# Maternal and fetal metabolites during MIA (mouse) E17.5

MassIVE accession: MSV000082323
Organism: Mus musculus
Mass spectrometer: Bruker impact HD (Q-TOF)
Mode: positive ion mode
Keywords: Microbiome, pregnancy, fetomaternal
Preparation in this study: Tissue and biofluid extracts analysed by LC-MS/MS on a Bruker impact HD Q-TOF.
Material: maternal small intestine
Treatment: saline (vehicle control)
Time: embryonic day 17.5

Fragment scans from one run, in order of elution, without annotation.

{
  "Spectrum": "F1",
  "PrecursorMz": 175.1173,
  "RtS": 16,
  "mz": [84.079, 112.089, 116.070, 130.095, 133.098, 146.031, 157.109, 159.076, 175.117],
  "int": [41, 63, 91, 53, 28, 49, 59, 41, 999]
}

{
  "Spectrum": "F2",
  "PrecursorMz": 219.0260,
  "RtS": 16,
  "mz": [104.106, 149.991, 151.954, 156.864, 199.969, 219.028],
  "int": [999, 74, 107, 78, 91, 182]
}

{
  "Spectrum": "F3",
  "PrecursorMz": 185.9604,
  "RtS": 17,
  "mz": [82.064, 93.053, 96.923, 112.024, 112.895, 126.002, 127.006, 129.018, 178.084, 185.959],
  "int": [53, 120, 64, 49, 49, 55, 41, 36, 43, 999]
}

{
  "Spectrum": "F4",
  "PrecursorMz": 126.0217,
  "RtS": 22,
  "mz": [84.037, 88.024, 98.983, 102.968, 108.010, 110.967, 115.029, 120.981, 126.021],
  "int": [52, 45, 30, 38, 113, 35, 35, 38, 999]
}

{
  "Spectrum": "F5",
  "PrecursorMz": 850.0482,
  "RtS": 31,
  "mz": [319.944, 452.938, 523.957, 543.955, 655.987, 675.982, 693.995, 807.999, 809.002, 850.044],
  "int": [43, 47, 55, 43, 47, 124, 53, 999, 223, 267]
}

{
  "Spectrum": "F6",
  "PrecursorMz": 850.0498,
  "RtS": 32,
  "mz": [137.045, 339.943, 523.952, 524.943, 543.972, 563.963, 675.988, 808.004, 809.002, 850.049],
  "int": [60, 77, 61, 60, 78, 100, 77, 999, 156, 482]
}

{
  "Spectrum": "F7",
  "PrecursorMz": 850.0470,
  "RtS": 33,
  "mz": [246.922, 543.953, 563.970, 583.981, 675.984, 807.896, 808.002, 809.004, 810.039, 850.056],
  "int": [57, 62, 37, 42, 122, 74, 999, 309, 36, 376]
}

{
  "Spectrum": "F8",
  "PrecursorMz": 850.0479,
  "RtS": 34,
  "mz": [245.935, 291.071, 523.963, 543.952, 675.960, 693.998, 807.920, 808.001, 809.018, 850.053],
  "int": [113, 58, 79, 84, 85, 65, 70, 999, 168, 454]
}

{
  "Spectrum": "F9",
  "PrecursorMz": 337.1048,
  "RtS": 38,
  "mz": [195.018, 255.002, 268.994, 271.078, 290.078, 292.104, 293.963, 293.994, 306.348, 337.104],
  "int": [113, 92, 92, 122, 122, 122, 151, 105, 147, 999]
}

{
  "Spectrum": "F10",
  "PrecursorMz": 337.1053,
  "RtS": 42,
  "mz": [115.040, 121.051, 130.086, 151.093, 215.087, 240.053, 268.972, 320.297, 335.181, 337.104],
  "int": [120, 157, 120, 116, 134, 130, 148, 139, 162, 999]
}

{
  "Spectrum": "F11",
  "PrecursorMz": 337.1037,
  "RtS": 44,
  "mz": [112.057, 112.112, 177.101, 190.962, 210.896, 229.009, 249.943, 309.946, 319.074, 337.107],
  "int": [104, 116, 88, 88, 88, 128, 104, 100, 120, 999]
}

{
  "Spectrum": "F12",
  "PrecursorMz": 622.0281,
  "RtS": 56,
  "mz": [191.970, 243.941, 245.932, 267.943, 393.973, 413.977, 475.989, 540.007, 558.023, 622.028],
  "int": [31, 47, 30, 40, 67, 33, 40, 104, 44, 999]
}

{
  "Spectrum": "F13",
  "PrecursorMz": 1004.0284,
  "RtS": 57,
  "mz": [281.236, 567.988, 598.731, 689.806, 823.891, 943.668, 943.993, 944.936, 944.997, 946.000],
  "int": [69, 69, 69, 84, 69, 64, 999, 81, 170, 90]
}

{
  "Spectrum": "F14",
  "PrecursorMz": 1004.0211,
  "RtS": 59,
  "mz": [462.917, 466.367, 503.879, 677.983, 748.106, 828.252, 922.010, 943.988, 944.984, 945.982],
  "int": [121, 129, 108, 125, 112, 137, 283, 999, 300, 162]
}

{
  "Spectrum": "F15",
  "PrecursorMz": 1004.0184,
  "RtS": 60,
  "mz": [84.080, 411.411, 499.025, 530.290, 681.798, 852.251, 943.890, 944.000, 945.008, 960.691],
  "int": [197, 86, 121, 83, 124, 99, 108, 999, 150, 108]
}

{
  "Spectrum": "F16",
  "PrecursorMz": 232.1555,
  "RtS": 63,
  "mz": [86.005, 144.954, 145.040, 183.936, 192.980, 204.983, 205.028, 208.907, 209.932, 232.156],
  "int": [98, 120, 131, 105, 105, 98, 146, 101, 98, 999]
}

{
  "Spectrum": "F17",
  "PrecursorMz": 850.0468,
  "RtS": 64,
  "mz": [245.934, 257.954, 267.997, 299.926, 543.961, 563.969, 675.975, 808.002, 809.005, 850.050],
  "int": [68, 39, 39, 39, 48, 37, 130, 999, 211, 223]
}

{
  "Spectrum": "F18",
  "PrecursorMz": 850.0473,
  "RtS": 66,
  "mz": [245.936, 246.923, 451.952, 675.978, 807.774, 807.888, 808.002, 808.988, 809.025, 850.046],
  "int": [61, 51, 49, 92, 88, 51, 999, 107, 107, 365]
}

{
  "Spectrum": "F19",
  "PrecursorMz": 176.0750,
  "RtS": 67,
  "mz": [84.961, 86.991, 87.026, 112.025, 130.070, 149.011, 154.963, 158.021, 159.046, 176.074],
  "int": [73, 66, 139, 91, 100, 134, 91, 75, 77, 999]
}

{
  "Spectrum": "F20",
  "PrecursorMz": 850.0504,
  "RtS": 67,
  "mz": [191.824, 328.966, 432.963, 471.955, 543.961, 675.995, 808.006, 809.008, 810.006, 850.049],
  "int": [38, 37, 35, 65, 55, 48, 999, 198, 40, 470]
}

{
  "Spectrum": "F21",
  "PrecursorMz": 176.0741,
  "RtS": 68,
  "mz": [87.027, 114.970, 117.953, 147.053, 149.010, 151.939, 151.960, 158.947, 159.047, 176.076],
  "int": [115, 67, 77, 77, 129, 79, 91, 67, 236, 999]
}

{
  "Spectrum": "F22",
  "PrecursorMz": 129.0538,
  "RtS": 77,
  "mz": [82.058, 84.959, 120.019, 129.056],
  "int": [128, 106, 102, 999]
}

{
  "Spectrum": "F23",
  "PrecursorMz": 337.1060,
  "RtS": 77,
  "mz": [84.086, 151.103, 175.120, 210.048, 215.056, 251.060, 286.972, 319.286, 335.126, 337.105],
  "int": [128, 139, 91, 95, 102, 131, 98, 95, 102, 999]
}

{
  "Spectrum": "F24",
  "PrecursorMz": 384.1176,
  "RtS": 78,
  "mz": [118.066, 175.121, 188.057, 230.121, 252.028, 252.072, 253.077, 335.171, 372.431, 384.120],
  "int": [91, 99, 102, 145, 184, 999, 135, 104, 80, 360]
}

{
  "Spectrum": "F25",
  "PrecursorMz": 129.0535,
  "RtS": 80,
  "mz": [84.960, 101.060, 106.964, 114.970, 118.968, 120.026, 129.053],
  "int": [58, 106, 76, 40, 66, 68, 999]
}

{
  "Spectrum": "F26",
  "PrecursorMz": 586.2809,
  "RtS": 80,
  "mz": [86.098, 159.093, 188.078, 196.057, 213.084, 227.065, 244.146, 343.197, 413.310, 586.281],
  "int": [170, 63, 73, 65, 99, 69, 167, 63, 71, 999]
}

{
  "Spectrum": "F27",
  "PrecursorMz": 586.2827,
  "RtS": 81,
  "mz": [86.092, 136.061, 185.094, 213.086, 244.092, 261.117, 308.163, 454.231, 522.379, 586.284],
  "int": [163, 121, 275, 255, 168, 112, 112, 236, 112, 999]
}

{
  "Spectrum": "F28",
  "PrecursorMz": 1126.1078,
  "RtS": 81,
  "mz": [142.063, 146.060, 188.073, 189.074, 205.096, 206.104, 249.072, 922.016, 923.002, 1020.411],
  "int": [58, 147, 303, 56, 999, 169, 63, 371, 98, 63]
}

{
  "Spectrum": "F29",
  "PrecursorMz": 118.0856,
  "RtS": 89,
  "mz": [116.967, 117.060, 117.088, 118.087, 118.138],
  "int": [44, 102, 58, 999, 28]
}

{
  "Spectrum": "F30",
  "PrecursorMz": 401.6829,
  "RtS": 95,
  "mz": [86.097, 134.043, 211.146, 213.087, 235.091, 321.168, 326.158, 335.166, 392.681, 393.169],
  "int": [326, 999, 245, 428, 420, 536, 268, 431, 664, 714]
}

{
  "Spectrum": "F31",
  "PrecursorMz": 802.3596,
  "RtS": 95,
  "mz": [185.091, 196.064, 213.088, 326.173, 442.158, 454.229, 459.188, 477.195, 568.276, 802.362],
  "int": [186, 100, 282, 176, 79, 174, 113, 137, 95, 999]
}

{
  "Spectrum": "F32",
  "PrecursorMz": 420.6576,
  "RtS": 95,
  "mz": [128.123, 236.038, 246.103, 257.055, 274.115, 296.135, 332.132, 363.141, 375.661, 420.658],
  "int": [59, 63, 68, 67, 60, 153, 86, 128, 109, 999]
}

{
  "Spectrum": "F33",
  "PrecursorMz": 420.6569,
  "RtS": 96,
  "mz": [135.120, 282.038, 287.128, 303.690, 354.141, 359.211, 383.973, 413.662, 418.186, 420.654],
  "int": [74, 108, 74, 83, 183, 77, 77, 76, 74, 999]
}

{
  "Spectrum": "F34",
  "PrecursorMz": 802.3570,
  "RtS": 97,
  "mz": [86.095, 183.149, 185.092, 213.090, 326.171, 339.197, 454.228, 477.199, 568.257, 802.358],
  "int": [108, 109, 113, 67, 137, 55, 134, 68, 81, 999]
}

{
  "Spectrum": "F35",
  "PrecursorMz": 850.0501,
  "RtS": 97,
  "mz": [451.954, 477.221, 563.965, 663.694, 675.974, 807.842, 808.002, 808.933, 809.017, 850.045],
  "int": [124, 54, 56, 56, 106, 60, 999, 59, 85, 286]
}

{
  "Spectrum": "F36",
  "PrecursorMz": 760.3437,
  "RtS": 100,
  "mz": [129.098, 196.058, 198.086, 242.149, 308.157, 377.207, 396.231, 454.231, 623.326, 760.349],
  "int": [112, 70, 75, 91, 60, 91, 70, 67, 54, 999]
}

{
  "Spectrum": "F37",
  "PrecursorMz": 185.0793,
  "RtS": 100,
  "mz": [110.915, 138.055, 138.964, 143.969, 156.991, 161.206, 161.994, 166.057, 181.127, 185.077],
  "int": [81, 74, 77, 100, 103, 110, 64, 81, 71, 999]
}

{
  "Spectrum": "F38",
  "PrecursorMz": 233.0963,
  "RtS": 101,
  "mz": [130.027, 130.051, 130.072, 163.026, 182.056, 193.912, 199.195, 208.140, 216.075, 233.099],
  "int": [50, 111, 341, 49, 50, 52, 52, 52, 181, 999]
}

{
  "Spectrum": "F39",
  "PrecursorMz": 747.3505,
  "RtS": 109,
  "mz": [200.098, 227.063, 355.127, 356.130, 373.134, 426.159, 444.169, 543.236, 744.689, 747.353],
  "int": [104, 149, 206, 97, 225, 132, 250, 149, 82, 999]
}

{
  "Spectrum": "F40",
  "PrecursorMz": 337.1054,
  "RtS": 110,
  "mz": [84.078, 86.097, 136.069, 175.130, 209.088, 230.087, 255.029, 274.134, 301.367, 337.107],
  "int": [211, 121, 109, 127, 99, 109, 118, 102, 112, 999]
}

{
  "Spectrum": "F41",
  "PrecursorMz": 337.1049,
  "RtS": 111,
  "mz": [84.046, 87.054, 118.926, 131.083, 134.030, 162.055, 264.092, 278.996, 317.130, 337.103],
  "int": [125, 141, 125, 262, 125, 121, 125, 125, 118, 999]
}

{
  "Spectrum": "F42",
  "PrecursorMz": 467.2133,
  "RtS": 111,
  "mz": [118.085, 133.066, 159.079, 187.074, 187.104, 205.117, 409.162, 413.131, 465.209, 467.220],
  "int": [258, 140, 179, 411, 158, 999, 115, 138, 163, 350]
}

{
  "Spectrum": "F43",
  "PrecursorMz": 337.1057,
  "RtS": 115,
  "mz": [164.067, 186.134, 188.069, 213.991, 294.898, 317.792, 328.854, 334.841, 335.147, 337.106],
  "int": [112, 136, 136, 112, 168, 128, 124, 200, 164, 999]
}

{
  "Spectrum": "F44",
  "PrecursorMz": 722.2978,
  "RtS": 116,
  "mz": [199.108, 205.095, 207.114, 213.088, 227.107, 316.150, 317.155, 407.154, 619.196, 722.295],
  "int": [413, 195, 330, 157, 362, 753, 227, 173, 147, 999]
}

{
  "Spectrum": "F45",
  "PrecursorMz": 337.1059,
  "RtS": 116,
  "mz": [86.097, 113.073, 120.080, 159.097, 212.854, 215.174, 220.963, 235.127, 304.916, 337.108],
  "int": [271, 150, 145, 118, 110, 130, 122, 165, 122, 999]
}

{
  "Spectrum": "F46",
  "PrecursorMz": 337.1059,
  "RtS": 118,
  "mz": [155.089, 156.068, 173.132, 201.118, 217.073, 247.086, 247.155, 304.136, 306.986, 337.105],
  "int": [135, 79, 118, 101, 86, 108, 84, 74, 82, 999]
}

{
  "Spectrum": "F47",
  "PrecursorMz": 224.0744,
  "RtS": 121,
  "mz": [76.020, 120.004, 130.064, 135.027, 141.959, 159.965, 170.978, 198.001, 207.047, 224.075],
  "int": [140, 99, 140, 706, 99, 150, 106, 102, 123, 999]
}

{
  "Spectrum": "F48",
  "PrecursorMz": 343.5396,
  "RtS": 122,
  "mz": [77.036, 120.082, 167.079, 173.130, 175.119, 185.092, 217.134, 255.150, 294.851, 329.191],
  "int": [114, 999, 153, 260, 260, 126, 118, 175, 192, 109]
}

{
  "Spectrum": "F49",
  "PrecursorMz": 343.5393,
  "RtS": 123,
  "mz": [86.092, 120.082, 121.084, 140.084, 158.094, 173.132, 212.140, 272.167, 295.206, 313.204],
  "int": [146, 999, 142, 170, 139, 156, 153, 146, 142, 205]
}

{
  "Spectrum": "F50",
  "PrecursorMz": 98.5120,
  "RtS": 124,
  "mz": [81.034, 87.004, 90.946, 95.008, 96.010],
  "int": [174, 517, 112, 241, 999]
}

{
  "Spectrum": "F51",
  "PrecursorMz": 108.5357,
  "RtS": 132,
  "mz": [87.005, 90.940, 93.022, 96.010],
  "int": [999, 473, 631, 841]
}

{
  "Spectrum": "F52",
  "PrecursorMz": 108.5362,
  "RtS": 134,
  "mz": [87.002, 96.009, 98.882],
  "int": [916, 999, 216]
}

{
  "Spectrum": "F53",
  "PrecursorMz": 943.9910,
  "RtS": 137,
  "mz": [562.088, 672.599, 675.785, 677.276, 773.511, 796.571, 850.459, 855.168, 862.320, 943.995],
  "int": [95, 92, 110, 87, 104, 90, 101, 98, 107, 999]
}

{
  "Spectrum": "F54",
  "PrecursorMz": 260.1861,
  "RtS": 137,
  "mz": [85.027, 99.080, 146.171, 201.114, 203.013, 209.070, 223.090, 238.971, 242.079, 260.183],
  "int": [333, 127, 160, 469, 160, 122, 122, 188, 122, 999]
}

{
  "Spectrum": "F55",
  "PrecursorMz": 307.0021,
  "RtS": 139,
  "mz": [84.081, 89.057, 107.071, 162.023, 190.002, 196.990, 205.039, 230.007, 235.124, 307.006],
  "int": [117, 73, 76, 105, 79, 82, 96, 90, 84, 999]
}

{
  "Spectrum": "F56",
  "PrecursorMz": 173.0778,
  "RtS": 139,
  "mz": [84.962, 108.957, 125.984, 130.956, 131.929, 132.003, 149.939, 150.014, 151.933, 173.077],
  "int": [101, 151, 97, 101, 143, 185, 315, 470, 109, 999]
}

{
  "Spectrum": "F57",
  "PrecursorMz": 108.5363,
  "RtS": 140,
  "mz": [80.049, 86.005, 96.010],
  "int": [177, 364, 999]
}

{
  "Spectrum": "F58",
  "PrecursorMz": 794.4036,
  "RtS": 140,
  "mz": [154.095, 172.109, 187.113, 200.101, 207.114, 281.164, 349.150, 357.217, 419.855, 794.403],
  "int": [244, 161, 173, 260, 318, 182, 182, 173, 173, 999]
}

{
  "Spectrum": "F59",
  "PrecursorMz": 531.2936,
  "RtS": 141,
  "mz": [86.094, 104.052, 217.137, 245.095, 358.183, 447.262, 518.219, 519.508, 529.533, 531.292],
  "int": [72, 97, 54, 96, 47, 47, 57, 47, 47, 999]
}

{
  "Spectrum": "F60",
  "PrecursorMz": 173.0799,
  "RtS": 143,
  "mz": [97.990, 109.097, 113.945, 119.003, 132.002, 150.016, 158.001, 161.052, 167.031, 173.077],
  "int": [126, 134, 107, 103, 482, 525, 122, 130, 134, 999]
}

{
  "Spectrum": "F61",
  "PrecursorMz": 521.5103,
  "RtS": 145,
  "mz": [129.099, 216.139, 283.138, 414.243, 498.491, 498.722, 507.498, 511.238, 518.613, 518.985],
  "int": [271, 195, 214, 257, 224, 266, 999, 247, 319, 238]
}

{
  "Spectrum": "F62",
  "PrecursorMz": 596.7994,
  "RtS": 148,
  "mz": [150.101, 175.121, 289.084, 359.159, 431.264, 452.738, 530.307, 569.639, 594.288, 596.799],
  "int": [59, 103, 80, 59, 73, 93, 83, 60, 77, 999]
}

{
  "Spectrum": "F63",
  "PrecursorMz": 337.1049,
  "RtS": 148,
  "mz": [87.098, 120.080, 156.946, 166.082, 211.987, 273.984, 299.097, 318.926, 335.026, 337.105],
  "int": [76, 222, 79, 101, 90, 95, 73, 79, 81, 999]
}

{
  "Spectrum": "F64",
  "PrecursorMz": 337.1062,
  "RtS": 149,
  "mz": [143.118, 194.993, 225.082, 229.986, 242.027, 256.953, 290.964, 317.374, 335.120, 337.106],
  "int": [209, 81, 78, 87, 125, 81, 103, 94, 87, 999]
}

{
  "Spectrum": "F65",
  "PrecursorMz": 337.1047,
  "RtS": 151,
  "mz": [96.085, 112.996, 247.109, 256.096, 258.303, 264.917, 265.999, 293.172, 335.112, 337.106],
  "int": [100, 113, 116, 100, 106, 110, 139, 110, 123, 999]
}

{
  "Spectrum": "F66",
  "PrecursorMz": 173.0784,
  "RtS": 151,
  "mz": [86.058, 102.969, 132.003, 148.004, 148.977, 150.014, 152.065, 155.107, 161.980, 173.078],
  "int": [110, 134, 276, 81, 195, 999, 118, 89, 154, 979]
}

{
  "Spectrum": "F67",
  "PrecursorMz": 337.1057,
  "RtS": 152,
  "mz": [121.094, 172.013, 179.048, 241.157, 259.173, 283.034, 300.969, 322.190, 329.792, 337.105],
  "int": [86, 94, 80, 63, 97, 68, 94, 86, 148, 999]
}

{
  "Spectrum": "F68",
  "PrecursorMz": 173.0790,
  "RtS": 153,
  "mz": [122.022, 131.166, 131.924, 131.980, 146.993, 149.941, 150.013, 151.009, 154.051, 173.078],
  "int": [115, 108, 161, 92, 100, 269, 999, 85, 104, 995]
}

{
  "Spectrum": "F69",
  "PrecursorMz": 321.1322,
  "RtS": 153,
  "mz": [105.034, 141.050, 161.013, 196.905, 230.994, 249.042, 279.998, 300.825, 306.129, 321.129],
  "int": [144, 118, 78, 78, 89, 81, 81, 81, 92, 999]
}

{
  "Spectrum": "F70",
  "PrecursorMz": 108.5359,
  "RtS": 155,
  "mz": [87.003, 95.013, 96.009, 97.950, 97.997, 99.015],
  "int": [999, 689, 485, 194, 291, 242]
}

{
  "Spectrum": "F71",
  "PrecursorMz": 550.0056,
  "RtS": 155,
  "mz": [129.104, 443.071, 526.510, 527.001, 527.499, 547.299, 547.516, 547.715, 547.917, 548.318],
  "int": [257, 216, 653, 369, 283, 324, 450, 333, 999, 220]
}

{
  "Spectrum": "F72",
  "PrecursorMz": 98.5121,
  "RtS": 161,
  "mz": [85.984, 87.003, 88.021, 95.011, 96.008],
  "int": [97, 999, 212, 557, 831]
}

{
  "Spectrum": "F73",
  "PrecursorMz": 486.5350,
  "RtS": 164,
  "mz": [129.104, 184.111, 197.130, 199.123, 229.115, 243.147, 402.066, 416.294, 475.070, 486.538],
  "int": [222, 119, 159, 105, 110, 93, 98, 126, 131, 999]
}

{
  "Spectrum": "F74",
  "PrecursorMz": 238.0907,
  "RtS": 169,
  "mz": [85.099, 134.095, 167.988, 177.935, 195.019, 206.985, 215.967, 215.995, 226.025, 238.089],
  "int": [113, 301, 94, 94, 138, 94, 91, 116, 94, 999]
}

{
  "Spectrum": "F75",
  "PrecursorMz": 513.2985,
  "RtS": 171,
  "mz": [302.969, 344.137, 370.267, 388.277, 408.814, 431.308, 459.791, 467.274, 471.936, 513.302],
  "int": [86, 96, 169, 88, 131, 98, 86, 91, 118, 999]
}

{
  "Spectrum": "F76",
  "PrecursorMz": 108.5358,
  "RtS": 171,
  "mz": [87.003, 93.891, 96.009, 98.015],
  "int": [999, 181, 106, 175]
}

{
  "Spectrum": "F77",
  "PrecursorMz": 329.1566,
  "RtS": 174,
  "mz": [162.961, 175.155, 195.951, 203.032, 228.999, 247.086, 250.876, 295.149, 302.918, 329.158],
  "int": [93, 86, 114, 83, 86, 152, 79, 93, 117, 999]
}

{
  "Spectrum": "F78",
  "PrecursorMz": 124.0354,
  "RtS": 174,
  "mz": [88.023, 112.014, 113.962, 121.033],
  "int": [624, 999, 924, 624]
}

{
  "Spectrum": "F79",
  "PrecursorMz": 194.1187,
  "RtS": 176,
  "mz": [133.024, 135.007, 135.042, 149.019, 153.092, 155.982, 156.076, 157.041, 174.985, 194.118],
  "int": [81, 84, 140, 87, 96, 84, 78, 90, 90, 999]
}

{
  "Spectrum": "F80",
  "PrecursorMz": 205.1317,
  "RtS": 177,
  "mz": [104.858, 131.010, 151.044, 165.006, 178.128, 179.123, 182.124, 191.022, 196.130, 205.129],
  "int": [74, 60, 102, 45, 52, 45, 76, 60, 105, 999]
}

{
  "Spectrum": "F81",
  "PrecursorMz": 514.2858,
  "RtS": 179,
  "mz": [86.096, 129.102, 173.127, 191.085, 201.121, 213.085, 301.195, 314.153, 344.146, 514.285],
  "int": [630, 307, 180, 120, 325, 210, 175, 124, 180, 999]
}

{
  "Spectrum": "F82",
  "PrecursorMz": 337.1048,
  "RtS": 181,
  "mz": [104.107, 176.987, 211.017, 238.002, 255.158, 265.062, 275.045, 331.231, 335.238, 337.107],
  "int": [98, 102, 94, 98, 142, 113, 124, 142, 171, 999]
}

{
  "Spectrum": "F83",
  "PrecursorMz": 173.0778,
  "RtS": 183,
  "mz": [112.989, 132.005, 142.957, 149.944, 150.015, 150.074, 151.931, 162.009, 165.003, 173.079],
  "int": [63, 191, 102, 102, 604, 75, 60, 90, 102, 999]
}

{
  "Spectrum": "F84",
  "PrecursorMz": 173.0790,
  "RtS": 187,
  "mz": [108.985, 109.099, 122.018, 132.001, 133.002, 149.942, 150.014, 152.950, 165.006, 173.081],
  "int": [96, 137, 115, 85, 152, 92, 688, 89, 89, 999]
}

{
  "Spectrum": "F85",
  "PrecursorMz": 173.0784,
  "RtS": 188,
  "mz": [84.957, 95.085, 104.009, 107.979, 132.004, 147.028, 148.980, 150.014, 167.952, 173.078],
  "int": [73, 68, 68, 82, 123, 91, 73, 546, 150, 999]
}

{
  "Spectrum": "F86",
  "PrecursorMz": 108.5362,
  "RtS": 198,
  "mz": [87.003, 96.010, 97.004],
  "int": [489, 999, 227]
}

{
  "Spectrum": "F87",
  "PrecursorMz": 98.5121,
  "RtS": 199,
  "mz": [87.004, 88.010, 95.011, 96.009, 97.009],
  "int": [462, 125, 104, 999, 125]
}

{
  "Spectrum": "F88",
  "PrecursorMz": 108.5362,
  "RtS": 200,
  "mz": [87.007, 96.010, 105.030],
  "int": [999, 853, 536]
}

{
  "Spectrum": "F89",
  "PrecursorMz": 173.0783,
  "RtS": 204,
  "mz": [131.929, 132.901, 143.996, 148.967, 149.940, 150.014, 151.016, 155.108, 168.025, 173.077],
  "int": [184, 143, 166, 143, 576, 875, 249, 147, 290, 999]
}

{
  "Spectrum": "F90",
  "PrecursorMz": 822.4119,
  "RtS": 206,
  "mz": [129.102, 199.079, 352.208, 466.917, 564.264, 680.851, 764.890, 815.241, 820.296, 822.415],
  "int": [574, 222, 222, 183, 256, 208, 193, 188, 294, 999]
}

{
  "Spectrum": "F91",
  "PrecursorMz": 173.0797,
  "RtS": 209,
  "mz": [87.044, 98.979, 122.019, 129.110, 132.009, 146.995, 149.017, 150.014, 151.018, 173.082],
  "int": [103, 110, 106, 99, 110, 182, 87, 216, 106, 999]
}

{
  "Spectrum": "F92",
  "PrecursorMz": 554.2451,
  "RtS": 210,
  "mz": [492.118, 500.221, 506.209, 518.222, 519.218, 519.509, 536.237, 537.241, 538.242, 554.247],
  "int": [31, 45, 30, 153, 45, 37, 206, 144, 43, 999]
}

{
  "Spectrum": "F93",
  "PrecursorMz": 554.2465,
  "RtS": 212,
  "mz": [500.216, 501.207, 518.227, 519.234, 519.721, 524.238, 536.237, 537.236, 538.254, 554.248],
  "int": [16, 17, 78, 63, 19, 14, 148, 39, 20, 999]
}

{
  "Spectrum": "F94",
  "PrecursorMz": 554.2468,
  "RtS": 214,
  "mz": [86.098, 500.224, 518.227, 519.224, 519.506, 526.548, 536.241, 537.244, 538.252, 554.249],
  "int": [104, 72, 157, 95, 66, 75, 244, 142, 93, 999]
}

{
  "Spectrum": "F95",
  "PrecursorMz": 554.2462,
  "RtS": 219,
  "mz": [462.272, 482.196, 500.217, 501.218, 508.263, 518.226, 519.226, 536.237, 537.240, 554.247],
  "int": [30, 22, 94, 27, 33, 81, 39, 394, 136, 999]
}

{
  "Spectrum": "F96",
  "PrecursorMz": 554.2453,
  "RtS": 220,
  "mz": [148.005, 480.280, 500.210, 501.219, 518.205, 518.236, 536.236, 537.236, 538.243, 554.247],
  "int": [26, 28, 45, 51, 32, 79, 285, 67, 50, 999]
}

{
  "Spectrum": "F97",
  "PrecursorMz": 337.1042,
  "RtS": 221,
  "mz": [176.986, 221.103, 235.155, 241.974, 247.210, 319.077, 331.223, 331.859, 335.196, 337.105],
  "int": [104, 104, 104, 104, 131, 104, 119, 96, 96, 999]
}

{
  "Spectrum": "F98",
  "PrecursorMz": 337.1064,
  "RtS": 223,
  "mz": [133.085, 166.977, 195.016, 205.068, 207.014, 248.938, 248.998, 295.211, 329.016, 337.108],
  "int": [376, 88, 100, 96, 96, 104, 116, 88, 76, 999]
}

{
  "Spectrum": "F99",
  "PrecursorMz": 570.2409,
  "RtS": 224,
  "mz": [163.969, 199.990, 516.211, 524.229, 526.499, 534.215, 552.232, 554.278, 555.281, 570.242],
  "int": [71, 31, 48, 55, 43, 40, 128, 85, 36, 999]
}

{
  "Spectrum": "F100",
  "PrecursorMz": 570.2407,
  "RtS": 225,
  "mz": [131.002, 163.969, 199.996, 516.215, 524.233, 526.509, 552.224, 553.242, 555.278, 570.238],
  "int": [38, 87, 50, 37, 44, 81, 81, 44, 38, 999]
}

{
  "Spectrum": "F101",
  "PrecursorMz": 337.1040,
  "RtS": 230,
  "mz": [175.009, 186.929, 207.985, 240.098, 257.250, 274.010, 286.953, 319.291, 335.172, 337.104],
  "int": [122, 105, 163, 102, 108, 102, 122, 105, 108, 999]
}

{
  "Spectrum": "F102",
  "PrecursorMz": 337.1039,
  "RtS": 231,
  "mz": [90.061, 180.893, 186.901, 221.045, 234.007, 265.927, 289.116, 292.739, 298.939, 335.220],
  "int": [999, 628, 656, 799, 856, 913, 742, 856, 856, 685]
}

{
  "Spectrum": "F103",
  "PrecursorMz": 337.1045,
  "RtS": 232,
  "mz": [131.935, 170.013, 185.779, 203.000, 208.005, 218.976, 226.119, 312.863, 335.224, 337.104],
  "int": [123, 79, 94, 73, 87, 110, 92, 66, 81, 999]
}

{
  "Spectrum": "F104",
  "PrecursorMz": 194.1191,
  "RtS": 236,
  "mz": [111.117, 120.989, 130.982, 135.042, 137.075, 147.030, 167.014, 168.978, 182.144, 194.117],
  "int": [74, 80, 74, 107, 87, 121, 90, 80, 134, 999]
}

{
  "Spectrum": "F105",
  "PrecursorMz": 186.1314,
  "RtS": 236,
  "mz": [75.026, 84.958, 117.982, 126.099, 144.139, 145.103, 146.958, 163.116, 175.060, 186.129],
  "int": [118, 162, 157, 241, 128, 236, 128, 999, 148, 866]
}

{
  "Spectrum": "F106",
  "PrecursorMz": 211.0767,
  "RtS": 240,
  "mz": [116.005, 141.068, 147.089, 155.076, 169.061, 183.083, 190.833, 195.124, 201.079, 211.076],
  "int": [155, 88, 131, 95, 95, 318, 120, 240, 88, 999]
}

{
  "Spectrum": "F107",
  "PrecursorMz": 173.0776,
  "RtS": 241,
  "mz": [110.914, 115.035, 126.968, 128.986, 132.005, 149.939, 150.014, 161.067, 167.950, 173.079],
  "int": [92, 83, 81, 75, 194, 95, 420, 131, 152, 999]
}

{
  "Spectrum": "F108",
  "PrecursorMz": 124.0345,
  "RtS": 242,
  "mz": [80.048, 95.050],
  "int": [999, 580]
}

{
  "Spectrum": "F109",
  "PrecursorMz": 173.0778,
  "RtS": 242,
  "mz": [107.014, 110.012, 131.933, 132.004, 150.016, 151.015, 161.999, 167.027, 167.955, 173.079],
  "int": [130, 135, 102, 220, 599, 102, 106, 102, 106, 999]
}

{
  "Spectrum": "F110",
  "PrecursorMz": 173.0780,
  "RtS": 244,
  "mz": [77.006, 108.988, 131.171, 131.983, 132.002, 142.979, 149.938, 150.015, 167.956, 173.080],
  "int": [108, 108, 124, 140, 265, 96, 189, 582, 140, 999]
}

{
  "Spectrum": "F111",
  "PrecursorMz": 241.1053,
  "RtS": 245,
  "mz": [160.972, 166.915, 169.073, 195.118, 196.004, 214.946, 235.028, 239.082, 239.130, 241.107],
  "int": [102, 124, 89, 111, 129, 142, 75, 71, 115, 999]
}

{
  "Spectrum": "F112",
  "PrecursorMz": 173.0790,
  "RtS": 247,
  "mz": [83.021, 100.991, 122.019, 132.003, 133.958, 149.013, 150.016, 150.052, 151.948, 173.078],
  "int": [95, 85, 75, 283, 72, 82, 999, 106, 65, 856]
}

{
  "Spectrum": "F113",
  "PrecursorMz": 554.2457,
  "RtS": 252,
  "mz": [500.215, 501.219, 502.215, 518.227, 519.234, 536.235, 537.244, 538.237, 538.281, 554.246],
  "int": [130, 40, 15, 88, 25, 118, 28, 18, 17, 999]
}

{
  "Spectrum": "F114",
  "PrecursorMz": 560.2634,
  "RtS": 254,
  "mz": [242.001, 337.253, 506.230, 524.243, 542.255, 554.242, 556.258, 557.251, 558.247, 560.262],
  "int": [39, 45, 68, 191, 71, 89, 56, 122, 112, 999]
}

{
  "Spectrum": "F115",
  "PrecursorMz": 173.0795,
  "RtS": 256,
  "mz": [128.986, 131.997, 136.934, 143.977, 149.940, 149.963, 150.016, 150.990, 167.955, 173.078],
  "int": [69, 91, 100, 91, 150, 78, 771, 94, 112, 999]
}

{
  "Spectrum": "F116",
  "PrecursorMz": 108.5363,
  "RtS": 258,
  "mz": [87.005, 90.902, 95.010, 96.008, 105.015],
  "int": [999, 551, 346, 487, 410]
}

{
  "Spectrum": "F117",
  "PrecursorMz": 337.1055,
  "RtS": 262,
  "mz": [121.101, 256.983, 260.019, 268.031, 287.123, 302.289, 309.003, 319.057, 325.044, 337.107],
  "int": [94, 103, 128, 106, 97, 94, 140, 87, 106, 999]
}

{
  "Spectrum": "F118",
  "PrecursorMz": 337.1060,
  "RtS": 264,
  "mz": [134.978, 181.111, 219.056, 223.043, 244.136, 244.913, 264.996, 270.012, 272.215, 337.106],
  "int": [57, 94, 86, 91, 68, 66, 63, 66, 74, 999]
}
